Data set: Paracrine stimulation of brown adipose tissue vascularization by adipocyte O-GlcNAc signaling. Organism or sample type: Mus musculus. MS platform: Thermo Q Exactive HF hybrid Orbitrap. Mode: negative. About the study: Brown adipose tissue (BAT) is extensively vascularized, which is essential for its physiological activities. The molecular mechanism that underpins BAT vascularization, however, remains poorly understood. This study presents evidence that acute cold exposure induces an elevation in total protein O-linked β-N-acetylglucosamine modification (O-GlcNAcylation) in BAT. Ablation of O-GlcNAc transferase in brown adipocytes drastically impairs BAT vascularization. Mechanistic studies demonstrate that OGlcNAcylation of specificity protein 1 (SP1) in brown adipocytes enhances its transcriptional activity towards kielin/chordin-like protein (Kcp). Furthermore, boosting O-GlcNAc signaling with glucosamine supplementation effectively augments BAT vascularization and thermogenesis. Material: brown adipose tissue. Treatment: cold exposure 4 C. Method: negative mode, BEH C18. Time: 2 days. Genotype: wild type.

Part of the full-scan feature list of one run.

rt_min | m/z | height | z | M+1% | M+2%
0.75 | 409.014 | 5.7e4 | - | - | -
0.75 | 804.745 | 5.6e4 | - | - | -
0.75 | 684.744 | 5.5e4 | - | - | -
0.75 | 370.835 | 5.4e4 | - | - | -
0.75 | 382.842 | 5.2e4 | - | - | -
0.75 | 112.655 | 5.0e4 | - | - | -
0.75 | 477.001 | 4.9e4 | - | - | -
0.75 | 262.090 | 4.9e4 | - | - | -
0.75 | 220.965 | 4.4e4 | - | - | -
0.75 | 367.980 | 4.2e4 | - | - | -
0.75 | 820.719 | 4.1e4 | - | - | -
0.75 | 738.755 | 4.0e4 | - | - | -
0.75 | 383.954 | 3.9e4 | - | - | -
0.75 | 100.965 | 3.5e4 | - | - | -
0.75 | 464.969 | 2.8e4 | - | - | -
0.75 | 435.967 | 2.7e4 | - | - | -
0.75 | 872.732 | 2.6e4 | - | - | -
0.75 | 456.875 | 2.4e4 | - | - | -
0.75 | 70.228 | 2.4e4 | - | - | -
0.75 | 288.953 | 2.3e4 | - | - | -
0.76 | 380.843 | 1.8e5 | - | - | -
0.76 | 286.091 | 1.4e5 | - | - | -
0.76 | 299.992 | 5.2e4 | - | - | -
0.76 | 320.901 | 5.1e4 | - | - | -
0.76 | 278.031 | 4.5e4 | - | - | -
0.76 | 464.805 | 4.4e4 | - | - | -
0.76 | 616.755 | 4.2e4 | - | - | -
0.76 | 388.888 | 3.6e4 | - | - | -
0.76 | 242.943 | 3.5e4 | - | - | -
0.76 | 404.862 | 3.3e4 | - | - | -
0.76 | 686.742 | 2.9e4 | - | - | -
0.76 | 354.078 | 2.8e4 | - | - | -
0.76 | 211.047 | 2.0e4 | - | - | -
0.77 | 302.065 | 7.1e4 | - | - | -
0.77 | 215.092 | 3.0e4 | - | - | -
0.77 | 370.052 | 2.7e4 | - | - | -
0.77 | 294.005 | 2.5e4 | - | - | -
0.77 | 259.064 | 2.0e4 | - | - | -
0.78 | 257.066 | 2.5e5 | - | - | -
0.78 | 195.107 | 4.2e4 | - | - | -
0.78 | 252.913 | 4.0e4 | - | - | -
0.78 | 336.875 | 3.4e4 | - | - | -
0.78 | 420.836 | 1.5e4 | - | - | -
0.79 | 341.027 | 4.1e4 | - | - | -
0.81 | 174.101 | 3.3e4 | - | - | -
0.81 | 129.976 | 1.6e4 | - | - | -
0.84 | 336.091 | 1.3e4 | - | - | -
0.85 | 333.164 | 2.1e4 | - | - | -
0.85 | 269.123 | 1.4e4 | - | - | -
0.86 | 174.956 | 2.7e5 | - | - | -
0.86 | 156.078 | 5.3e4 | - | - | -
0.86 | 306.117 | 2.8e4 | - | - | -
0.86 | 362.191 | 1.6e4 | - | - | -
0.86 | 287.104 | 1.5e4 | - | - | -
0.86 | 151.040 | 1.5e4 | - | - | -
0.86 | 297.149 | 1.5e4 | - | - | -
0.86 | 228.085 | 1.3e4 | - | - | -
0.88 | 365.136 | 5.0e4 | - | - | -
0.88 | 260.057 | 3.4e4 | - | - | -
0.88 | 274.177 | 2.7e4 | - | - | -
0.88 | 341.100 | 2.5e4 | - | - | -
0.88 | 85.029 | 1.6e4 | - | - | -
0.88 | 279.081 | 1.6e4 | - | - | -
0.88 | 187.109 | 1.6e4 | - | - | -
0.88 | 187.120 | 1.5e4 | - | - | -
0.88 | 173.101 | 1.4e4 | - | - | -
0.88 | 276.031 | 1.3e4 | - | - | -
0.88 | 225.099 | 1.2e4 | - | - | -
0.88 | 257.112 | 1.2e4 | - | - | -
0.89 | 189.058 | 7.3e4 | - | - | -
0.89 | 328.107 | 4.4e4 | - | - | -
0.89 | 239.115 | 4.0e4 | - | - | -
0.89 | 233.021 | 3.5e4 | - | - | -
0.89 | 319.077 | 2.1e4 | - | - | -
0.89 | 279.089 | 2.0e4 | - | - | -
0.89 | 371.149 | 1.7e4 | - | - | -
0.89 | 205.035 | 1.7e4 | - | - | -
0.89 | 269.087 | 1.5e4 | - | - | -
0.89 | 188.061 | 1.5e4 | - | - | -
0.89 | 201.038 | 1.4e4 | - | - | -
0.89 | 174.002 | 1.4e4 | - | - | -
0.89 | 248.995 | 1.2e4 | - | - | -
0.90 | 117.056 | 1.7e5 | 1 | 6 | -
0.90 | 149.047 | 4.6e4 | - | - | -
0.90 | 142.999 | 2.6e4 | - | - | -
0.90 | 99.009 | 1.9e4 | - | - | -
0.90 | 217.089 | 1.8e4 | - | - | -
0.90 | 215.033 | 1.6e4 | - | - | -
0.91 | 392.113 | 1.4e5 | 1 | 12 | -
0.91 | 333.094 | 8.9e4 | - | - | -
0.92 | 174.956 | 3.1e5 | - | - | -
0.92 | 357.055 | 1.7e5 | 1 | 10 | -
0.92 | 173.009 | 1.5e5 | 1 | 8 | -
0.92 | 195.051 | 1.5e4 | - | - | -
0.93 | 265.019 | 7.7e4 | 1 | 7 | -
0.93 | 133.051 | 2.1e4 | - | - | -
0.94 | 200.965 | 2.7e4 | - | - | -
0.94 | 110.970 | 1.5e4 | - | - | -
0.94 | 245.030 | 1.3e4 | - | - | -
0.95 | 201.136 | 1.3e5 | 1 | 9 | -
